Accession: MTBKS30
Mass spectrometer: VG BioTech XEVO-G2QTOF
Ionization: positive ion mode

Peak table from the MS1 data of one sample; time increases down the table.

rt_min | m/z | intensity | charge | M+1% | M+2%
7.60 | 507.214 | 1.8e2 | - | - | -
7.61 | 184.986 | 4.9e2 | - | - | -
7.61 | 225.144 | 2.0e2 | - | - | -
7.61 | 188.958 | 1.7e2 | - | - | -
7.61 | 269.207 | 1.7e2 | - | - | -
7.61 | 527.185 | 1.4e2 | - | - | -
7.61 | 253.215 | 1.4e2 | - | - | -
7.61 | 148.060 | 1.7e2 | - | - | -
7.61 | 110.520 | 1.3e2 | - | - | -
7.62 | 207.138 | 1.7e2 | - | - | -
7.62 | 421.196 | 1.6e2 | - | - | -
7.62 | 421.704 | 1.3e2 | - | - | -
7.62 | 169.975 | 1.9e2 | - | - | -
7.62 | 251.202 | 1.8e2 | - | - | -
7.62 | 182.984 | 1.4e2 | - | - | -
7.62 | 182.962 | 1.4e2 | - | - | -
7.62 | 153.131 | 1.5e2 | - | - | -
7.62 | 507.193 | 1.2e2 | - | - | -
7.63 | 149.930 | 3.0e2 | - | - | -
7.63 | 94.042 | 1.3e2 | - | - | -
7.63 | 184.980 | 2.6e2 | - | - | -
7.63 | 171.994 | 1.5e2 | - | - | -
7.63 | 169.978 | 1.5e2 | - | - | -
7.63 | 223.988 | 1.4e2 | - | - | -
7.64 | 90.502 | 3.2e2 | - | - | -
7.64 | 112.518 | 2.4e2 | - | - | -
7.64 | 171.141 | 1.2e2 | - | - | -
7.64 | 113.017 | 3.0e2 | - | - | -
7.64 | 167.143 | 1.7e2 | - | - | -
7.64 | 126.973 | 1.3e2 | - | - | -
7.64 | 295.229 | 1.3e2 | - | - | -
7.64 | 133.059 | 1.2e2 | - | - | -
7.64 | 148.057 | 1.2e2 | - | - | -
7.65 | 111.521 | 3.1e2 | - | - | -
7.65 | 433.244 | 1.3e2 | - | - | -
7.65 | 102.013 | 1.8e2 | - | - | -
7.65 | 147.070 | 1.5e2 | - | - | -
7.66 | 143.037 | 1.4e2 | - | - | -
7.66 | 293.216 | 1.2e2 | - | - | -
7.66 | 213.187 | 1.2e2 | - | - | -
7.66 | 534.222 | 2.6e2 | - | - | -
7.66 | 251.139 | 2.4e2 | - | - | -
7.66 | 147.930 | 1.4e2 | - | - | -
7.66 | 89.506 | 1.4e2 | - | - | -
7.66 | 1000.560 | 2.5e2 | - | - | -
7.66 | 112.517 | 2.1e2 | - | - | -
7.67 | 139.988 | 3.2e2 | - | - | -
7.67 | 128.951 | 1.3e2 | - | - | -
7.67 | 1000.317 | 3.0e2 | - | - | -
7.67 | 416.271 | 1.2e2 | 2 | 48 | -
7.68 | 176.093 | 1.2e2 | - | - | -
7.68 | 225.186 | 1.2e2 | - | - | -
7.68 | 137.135 | 1.2e2 | - | - | -
7.68 | 535.223 | 1.5e2 | - | - | -
7.69 | 507.226 | 2.4e2 | - | - | -
7.69 | 269.213 | 1.8e2 | - | - | -
7.69 | 147.075 | 1.7e2 | - | - | -
7.69 | 160.098 | 1.3e2 | - | - | -
7.69 | 195.994 | 1.2e2 | - | - | -
7.69 | 433.237 | 1.8e2 | - | - | -
7.69 | 1001.062 | 1.7e2 | - | - | -
7.69 | 509.187 | 1.2e2 | - | - | -
7.70 | 316.102 | 4.2e2 | 2 | 42 | -
7.70 | 345.599 | 4.1e2 | - | - | -
7.70 | 308.111 | 2.9e2 | - | - | -
7.70 | 581.183 | 2.3e2 | - | - | -
7.70 | 523.209 | 2.2e2 | - | - | -
7.70 | 560.667 | 1.7e2 | - | - | -
7.70 | 580.684 | 1.3e2 | - | - | -
7.72 | 1039.408 | 4.2e2 | - | - | -
7.72 | 305.572 | 3.3e2 | 2 | 58 | -
7.72 | 557.258 | 2.2e2 | - | - | -
7.72 | 553.215 | 2.2e2 | - | - | -
7.72 | 309.115 | 2.2e2 | - | - | -
7.72 | 651.145 | 2.1e2 | - | - | -
7.72 | 1074.295 | 1.8e2 | - | - | -
7.72 | 595.253 | 1.4e2 | - | - | -
7.76 | 1059.344 | 4.9e2 | 1 | 62 | -
7.76 | 324.087 | 4.2e2 | - | - | -
7.76 | 514.196 | 4.2e2 | - | - | -
7.76 | 130.049 | 4.0e2 | - | - | -
7.76 | 594.196 | 3.2e2 | - | - | -
7.76 | 556.251 | 2.5e2 | - | - | -
7.76 | 188.957 | 1.8e2 | - | - | -
7.78 | 305.076 | 2.4e2 | - | - | -
7.78 | 580.184 | 1.6e2 | - | - | -
7.79 | 251.139 | 3.0e2 | - | - | -
7.79 | 295.225 | 1.2e2 | - | - | -
7.81 | 281.246 | 2.9e2 | - | - | -
7.81 | 521.193 | 2.1e2 | - | - | -
7.81 | 141.984 | 1.2e2 | - | - | -
7.81 | 465.228 | 4.7e2 | - | - | -
7.81 | 213.183 | 1.7e2 | - | - | -
7.82 | 251.137 | 2.0e2 | - | - | -
7.82 | 163.040 | 1.8e2 | - | - | -
7.83 | 251.144 | 2.5e2 | - | - | -
7.83 | 537.251 | 1.9e2 | - | - | -
7.83 | 496.249 | 1.4e2 | - | - | -
7.83 | 251.202 | 1.2e2 | - | - | -
7.83 | 130.012 | 1.2e2 | - | - | -
7.84 | 495.244 | 2.0e2 | - | - | -
7.84 | 113.018 | 2.0e2 | - | - | -
7.84 | 527.185 | 1.5e2 | - | - | -
7.84 | 111.522 | 4.5e2 | - | - | -
7.84 | 251.194 | 1.6e2 | - | - | -
7.84 | 130.003 | 1.6e2 | - | - | -
7.84 | 156.994 | 1.6e2 | - | - | -
7.85 | 147.933 | 1.5e2 | - | - | -
7.85 | 128.954 | 1.3e2 | - | - | -
7.85 | 199.170 | 3.7e2 | - | - | -
7.85 | 281.250 | 2.1e2 | - | - | -
7.85 | 449.107 | 1.4e2 | - | - | -
7.86 | 186.980 | 2.7e2 | - | - | -
7.86 | 149.928 | 1.9e2 | - | - | -
7.86 | 169.974 | 1.6e2 | - | - | -
7.86 | 165.981 | 1.4e2 | - | - | -
7.86 | 225.180 | 1.3e2 | - | - | -
7.86 | 572.321 | 1.3e2 | - | - | -
7.87 | 293.209 | 2.2e2 | - | - | -
7.87 | 121.064 | 1.4e2 | - | - | -
7.87 | 297.243 | 1.3e2 | - | - | -
7.90 | 251.140 | 4.1e2 | - | - | -
7.90 | 156.987 | 2.7e2 | - | - | -
7.90 | 111.522 | 4.5e2 | - | - | -
7.90 | 319.311 | 2.0e2 | - | - | -
7.90 | 269.210 | 1.9e2 | - | - | -
7.90 | 112.517 | 1.6e2 | - | - | -
7.91 | 130.967 | 1.6e2 | - | - | -
7.91 | 169.978 | 1.5e2 | - | - | -
7.91 | 153.124 | 1.4e2 | - | - | -
7.91 | 131.533 | 1.5e2 | - | - | -
7.91 | 427.322 | 1.3e2 | - | - | -
7.91 | 224.168 | 1.2e2 | - | - | -
7.91 | 184.984 | 4.6e2 | - | - | -
7.91 | 130.049 | 3.4e2 | - | - | -
7.91 | 251.200 | 2.5e2 | - | - | -
7.91 | 512.211 | 2.4e2 | - | - | -
7.91 | 188.956 | 1.6e2 | - | - | -
7.92 | 148.060 | 1.7e2 | - | - | -
7.92 | 160.096 | 1.6e2 | - | - | -
7.92 | 140.995 | 1.5e2 | - | - | -
7.92 | 999.824 | 1.6e2 | - | - | -
7.92 | 425.282 | 1.2e2 | - | - | -
7.93 | 281.246 | 2.3e2 | - | - | -
7.93 | 225.185 | 1.3e2 | - | - | -
7.93 | 182.959 | 2.0e2 | - | - | -
7.94 | 407.258 | 1.4e2 | - | - | -
7.94 | 293.211 | 1.2e2 | - | - | -
7.94 | 250.132 | 1.2e2 | - | - | -
7.95 | 213.180 | 1.5e2 | - | - | -
7.95 | 91.502 | 1.9e2 | - | - | -
7.95 | 295.228 | 1.7e2 | - | - | -
7.95 | 156.988 | 2.2e2 | - | - | -
7.95 | 147.929 | 2.2e2 | - | - | -
7.95 | 143.038 | 1.4e2 | - | - | -
7.95 | 133.061 | 1.3e2 | - | - | -
7.96 | 147.078 | 1.3e2 | - | - | -
7.96 | 281.251 | 2.1e2 | - | - | -
7.96 | 141.985 | 1.4e2 | - | - | -
7.96 | 407.276 | 1.4e2 | - | - | -
7.97 | 91.504 | 1.8e2 | - | - | -
7.97 | 195.995 | 1.7e2 | - | - | -
7.97 | 149.932 | 1.7e2 | - | - | -
7.97 | 1000.072 | 1.6e2 | - | - | -
7.97 | 163.038 | 2.5e2 | - | - | -
7.97 | 111.520 | 3.6e2 | - | - | -
7.98 | 186.957 | 1.8e2 | - | - | -
7.99 | 147.075 | 1.9e2 | - | - | -
7.99 | 182.962 | 1.8e2 | - | - | -
7.99 | 114.016 | 1.2e2 | - | - | -
7.99 | 186.979 | 1.8e2 | - | - | -
7.99 | 128.952 | 1.5e2 | - | - | -
8.00 | 130.007 | 3.4e2 | - | - | -
8.00 | 251.134 | 1.8e2 | - | - | -
8.00 | 148.064 | 1.6e2 | - | - | -
8.00 | 199.985 | 1.6e2 | - | - | -
8.00 | 153.127 | 1.4e2 | - | - | -
8.00 | 269.208 | 2.1e2 | - | - | -
8.00 | 151.037 | 1.8e2 | - | - | -
8.00 | 295.226 | 1.5e2 | - | - | -
8.01 | 251.141 | 4.0e2 | - | - | -
8.01 | 190.956 | 1.5e2 | - | - | -
8.01 | 281.249 | 3.0e2 | - | - | -
8.01 | 147.075 | 2.4e2 | - | - | -
8.01 | 190.962 | 1.7e2 | - | - | -
8.01 | 269.220 | 1.4e2 | - | - | -
8.01 | 279.235 | 1.4e2 | - | - | -
8.02 | 169.976 | 2.2e2 | - | - | -
8.02 | 186.982 | 1.8e2 | - | - | -
8.02 | 213.186 | 1.3e2 | - | - | -
8.02 | 176.091 | 1.2e2 | - | - | -
8.02 | 133.063 | 1.2e2 | - | - | -
8.03 | 101.070 | 1.2e2 | - | - | -
8.03 | 223.987 | 2.0e2 | - | - | -
8.03 | 449.111 | 1.2e2 | - | - | -
8.03 | 111.522 | 3.8e2 | - | - | -
8.03 | 269.211 | 2.0e2 | - | - | -
8.03 | 416.267 | 1.4e2 | - | - | -
8.04 | 1000.579 | 1.3e2 | - | - | -
8.07 | 158.002 | 5.3e2 | - | - | -
